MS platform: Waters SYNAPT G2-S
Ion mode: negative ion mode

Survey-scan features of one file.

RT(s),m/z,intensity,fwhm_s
783,840.446,1.3e3,39
783,717.520,7.9e2,13
784,339.327,1.3e3,6
784,815.434,6.8e2,32
786,868.471,7.8e2,18
789,869.526,5.2e2,13
789,793.509,5.1e2,10
790,297.280,1.6e3,5
790,793.493,5.4e2,13
791,791.479,5.7e2,8
792,746.511,2.7e3,35
793,838.431,6.8e2,25
794,842.502,8.1e2,23
794,850.554,6.7e2,9
795,870.551,6.2e2,13
796,723.510,1.1e3,15
799,721.485,5.8e2,3
799,149.995,5.4e2,8
799,716.559,5.1e2,7
800,135.971,3.2e3,5
800,342.247,6.1e2,14
802,142.924,5.0e3,6
802,168.989,3.8e3,5
802,722.511,2.5e3,22
802,97.934,1.8e3,4
802,139.929,1.6e3,4
802,367.357,1.0e3,6
802,792.553,1.0e3,12
802,143.923,8.3e2,6
802,717.521,7.6e2,23
803,323.190,3.8e3,4
803,817.500,3.3e3,6
803,821.566,3.0e3,4
803,762.507,2.7e3,11
803,721.499,2.2e3,6
803,717.598,2.1e3,6
803,661.438,1.2e3,4
803,780.555,1.2e3,9
803,731.522,8.1e2,7
803,719.477,7.9e2,6
803,733.503,6.4e2,9
803,868.554,6.3e2,10
803,813.534,5.5e2,9
804,775.546,4.8e3,6
804,325.184,4.7e3,3
804,822.435,4.6e3,5
804,846.436,4.6e3,5
804,463.288,4.6e3,5
804,838.557,4.5e3,5
804,838.433,4.4e3,6
804,493.335,3.9e3,6
804,810.528,3.6e3,10
804,836.536,3.5e3,9
804,671.464,3.4e3,5
804,699.495,2.9e3,5
804,862.432,2.8e3,8
804,305.215,2.7e3,6
804,479.318,2.7e3,8
804,910.550,2.6e3,8
804,695.464,2.5e3,5
804,782.495,2.4e3,5
804,793.500,2.3e3,5
804,745.501,2.2e3,6
804,913.580,2.2e3,11
804,395.248,2.2e3,4
804,701.508,1.9e3,8
804,100.934,1.8e3,51
804,467.319,1.8e3,4
804,769.503,1.8e3,6
804,771.516,1.7e3,6
804,473.281,1.6e3,7
804,759.518,1.5e3,5
804,892.473,1.5e3,5
804,723.495,1.5e3,4
804,451.319,1.4e3,5
804,707.485,1.4e3,6
804,872.453,1.3e3,6
804,890.635,1.2e3,7
804,791.487,1.2e3,8
804,725.512,1.1e3,6
804,719.464,1.0e3,9
804,832.499,1.0e3,10
804,789.521,1.0e3,10
804,760.511,8.9e2,9
804,882.522,8.8e2,7
804,761.534,8.7e2,9
804,881.517,8.6e2,7
804,721.476,8.3e2,9
804,303.200,8.0e2,8
804,822.520,7.9e2,7
804,894.577,7.6e2,10
804,817.558,5.8e2,11
804,818.570,5.7e2,8
804,731.531,5.6e2,8
804,799.547,5.0e2,6
805,794.544,3.8e3,4
805,319.231,3.7e3,6
805,626.216,3.6e3,5
805,277.184,3.2e3,4
805,578.218,2.8e3,8
